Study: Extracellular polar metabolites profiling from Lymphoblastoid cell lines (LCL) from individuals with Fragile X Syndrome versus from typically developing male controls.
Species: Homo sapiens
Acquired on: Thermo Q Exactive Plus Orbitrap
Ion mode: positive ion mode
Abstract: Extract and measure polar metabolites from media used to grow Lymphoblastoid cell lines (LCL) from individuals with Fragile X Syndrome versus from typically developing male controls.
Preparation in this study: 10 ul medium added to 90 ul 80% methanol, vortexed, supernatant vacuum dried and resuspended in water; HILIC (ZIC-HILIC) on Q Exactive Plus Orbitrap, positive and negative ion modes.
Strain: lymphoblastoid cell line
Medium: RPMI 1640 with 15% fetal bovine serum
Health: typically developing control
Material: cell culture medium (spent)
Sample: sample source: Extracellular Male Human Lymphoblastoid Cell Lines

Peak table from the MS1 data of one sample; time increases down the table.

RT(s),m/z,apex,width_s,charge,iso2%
300,120.085,4.5e5,14,-,-
300,238.070,2.0e5,19,-,-
300,444.125,1.5e5,17,-,-
300,381.111,1.1e5,24,-,-
300,175.119,1.0e5,16,-,-
300,709.513,9.7e4,34,-,-
300,270.108,9.6e4,19,-,-
300,159.116,6.6e4,11,-,-
300,175.098,6.0e4,27,-,-
302,166.094,3.1e5,9,-,-
302,244.097,2.5e5,13,-,-
302,120.087,1.5e5,9,-,-
302,203.102,1.0e5,29,-,-
302,159.100,6.9e4,19,-,-
302,273.123,6.8e4,33,-,-
302,137.071,4.7e4,24,-,-
303,146.980,4.0e5,6,-,-
303,267.173,1.7e5,29,-,-
303,144.065,1.5e5,31,-,-
303,242.113,1.5e5,21,-,-
303,359.326,1.2e5,16,-,-
303,180.099,1.1e5,11,-,-
303,105.070,1.0e5,21,-,-
303,126.128,9.5e4,38,-,-
303,155.081,7.3e4,24,-,-
303,164.093,6.6e4,7,-,-
303,123.092,6.0e4,37,-,-
303,263.081,3.8e4,10,-,-
305,214.071,1.9e5,24,-,-
305,196.073,1.7e5,16,-,-
305,115.964,1.6e5,107,-,-
305,151.097,1.2e5,73,-,-
305,189.073,1.0e5,10,-,-
305,124.112,9.6e4,103,-,-
305,663.452,6.7e4,37,-,-
305,140.107,6.4e4,31,-,-
305,486.292,4.1e4,10,-,-
306,302.123,2.2e5,14,-,-
306,151.086,6.3e4,38,-,-
306,142.062,5.2e4,13,-,-
306,231.134,4.4e4,16,-,-
307,137.040,2.1e5,9,-,-
307,139.098,1.2e5,20,-,-
307,141.051,5.1e4,9,-,-
307,99.075,4.8e4,7,-,-
307,175.090,3.9e4,10,-,-
307,124.044,3.7e4,6,-,-
309,128.953,2.4e5,17,-,-
309,89.108,1.1e5,27,-,-
309,166.097,9.2e4,36,-,-
309,137.038,9.1e4,9,-,-
309,198.017,7.0e4,48,-,-
309,342.319,6.8e4,38,-,-
309,338.118,6.3e4,14,-,-
309,148.087,6.0e4,38,-,-
309,247.144,5.4e4,13,-,-
309,170.117,5.2e4,20,-,-
309,181.108,5.1e4,7,-,-
309,135.092,5.0e4,10,-,-
310,158.096,3.3e5,27,-,-
310,133.043,1.6e5,11,-,-
310,128.107,1.1e5,43,-,-
310,75.056,7.3e4,41,-,-
310,117.960,7.0e4,38,-,-
310,119.035,6.7e4,13,-,-
310,94.045,5.2e4,6,-,-
310,170.128,4.0e4,11,-,-
312,172.097,1.6e5,43,-,-
312,295.066,8.7e4,19,-,-
312,110.035,8.1e4,11,-,-
312,186.076,8.0e4,14,-,-
312,178.072,7.3e4,11,-,-
312,183.068,6.6e4,11,-,-
312,171.138,6.3e4,40,-,-
312,173.165,5.9e4,30,-,-
312,82.014,5.7e4,13,-,-
312,178.108,4.2e4,9,-,-
313,129.139,1.3e5,37,-,-
313,210.196,9.2e4,43,-,-
313,206.048,6.4e4,19,-,-
313,185.165,6.0e4,36,-,-
313,183.149,5.9e4,21,-,-
313,162.112,5.6e4,40,-,-
313,237.196,5.4e4,31,-,-
313,113.048,5.3e4,13,-,-
313,339.264,4.6e4,19,-,-
313,196.133,4.3e4,17,-,-
313,212.212,4.1e4,23,-,-
313,200.128,4.1e4,13,-,-
313,197.128,4.1e4,11,-,-
315,455.188,2.1e5,10,1,-
315,120.102,1.3e5,13,-,-
315,168.065,7.5e4,21,-,-
315,150.102,6.2e4,38,-,-
315,210.112,6.1e4,33,-,-
315,103.087,5.7e4,21,-,-
315,165.138,5.3e4,23,-,-
315,550.627,5.0e4,9,-,-
315,758.219,4.7e4,16,-,-
315,153.066,4.5e4,27,-,-
315,146.154,3.8e4,23,-,-
315,283.122,3.2e4,10,-,-
316,250.079,3.2e5,19,-,-
316,228.097,2.7e5,17,-,-
316,208.064,2.3e5,20,-,-
316,214.143,1.4e5,19,-,-
316,428.275,1.3e5,40,-,-
316,200.054,1.0e5,23,-,-
316,169.133,6.7e4,44,-,-
316,168.113,6.6e4,27,-,-
316,284.124,6.2e4,29,-,-
316,417.376,5.7e4,14,-,-
316,88.073,5.0e4,14,-,-
317,175.001,2.2e5,23,-,-
317,107.967,2.0e5,23,-,-
317,127.123,1.9e5,21,-,-
317,165.062,1.2e5,16,-,-
317,164.082,4.8e4,16,-,-
319,163.086,5.3e4,13,-,-
319,81.058,3.6e4,17,-,-
320,132.095,3.8e5,26,-,-
320,268.140,1.5e5,10,-,-
320,201.976,1.0e5,19,-,-
320,213.123,8.0e4,28,-,-
320,259.190,6.8e4,37,-,-
320,154.122,6.1e4,6,-,-
320,160.025,5.4e4,20,-,-
320,348.174,5.2e4,9,-,-
320,95.086,4.9e4,7,-,-
320,206.102,4.4e4,21,-,-
322,241.082,3.5e5,13,-,-
322,294.039,7.3e4,11,-,-
322,157.061,7.2e4,20,-,-
322,100.051,6.1e4,40,-,-
322,494.174,5.1e4,7,-,-
322,120.045,4.9e4,9,-,-
322,113.112,4.6e4,11,-,-
322,108.056,4.4e4,10,-,-
322,195.113,4.2e4,10,-,-
323,258.108,1.6e5,11,-,-
323,326.192,8.9e4,11,-,-
323,416.260,6.6e4,9,-,-
323,382.111,5.9e4,10,-,-
323,217.154,5.7e4,7,-,-
325,126.066,4.1e5,18,-,-
325,192.065,3.7e5,13,-,-
325,139.988,3.4e5,44,-,-
325,158.096,3.4e5,23,-,-
325,262.164,2.4e5,21,-,-
325,136.076,2.0e5,21,-,-
325,292.043,1.4e5,13,-,-
325,709.196,1.3e5,20,-,-
325,168.149,7.6e4,31,-,-
325,76.357,7.4e4,16,-,-
325,616.383,6.4e4,11,-,-
325,143.011,5.9e4,9,-,-
325,329.093,5.3e4,17,-,-
325,240.142,4.6e4,14,-,-
325,240.123,4.4e4,16,-,-
325,251.017,4.1e4,11,-,-
325,112.089,4.0e4,16,-,-
326,341.098,3.1e5,14,-,-
326,269.124,3.1e5,14,-,-
326,272.070,2.9e5,33,-,-
326,94.065,2.9e5,24,-,-
326,203.081,1.5e5,16,-,-
326,343.093,1.3e5,16,-,-
326,183.113,1.3e5,17,-,-
326,204.087,8.2e4,50,-,-
326,175.087,7.2e4,34,-,-
326,124.076,7.2e4,21,-,-
326,280.090,6.8e4,13,-,-
326,156.006,6.2e4,14,-,-
326,154.086,5.4e4,14,-,-
326,274.067,5.3e4,9,-,-
327,122.081,3.7e5,31,-,-
327,168.077,1.4e5,14,-,-
327,221.092,1.3e5,14,-,-
327,450.210,1.1e5,10,-,-
327,154.084,9.2e4,16,-,-
327,229.048,7.7e4,13,-,-
327,452.206,6.6e4,7,-,-
327,226.085,6.5e4,11,-,-
327,136.062,4.7e4,28,-,-
327,486.292,4.2e4,16,-,-
329,132.085,1.8e5,23,-,-
329,414.208,1.5e5,9,-,-
329,236.124,1.4e5,16,-,-
329,175.119,1.0e5,17,-,-
329,193.095,9.6e4,11,-,-
329,370.233,9.6e4,20,-,-
329,181.014,8.4e4,33,-,-
329,176.066,8.2e4,18,-,-
329,145.133,7.9e4,48,-,-
329,258.991,6.5e4,9,-,-
329,114.980,6.2e4,17,-,-
329,163.075,5.9e4,30,-,-
329,135.110,5.2e4,17,-,-
329,294.100,4.8e4,7,-,-
330,219.097,1.7e5,18,-,-
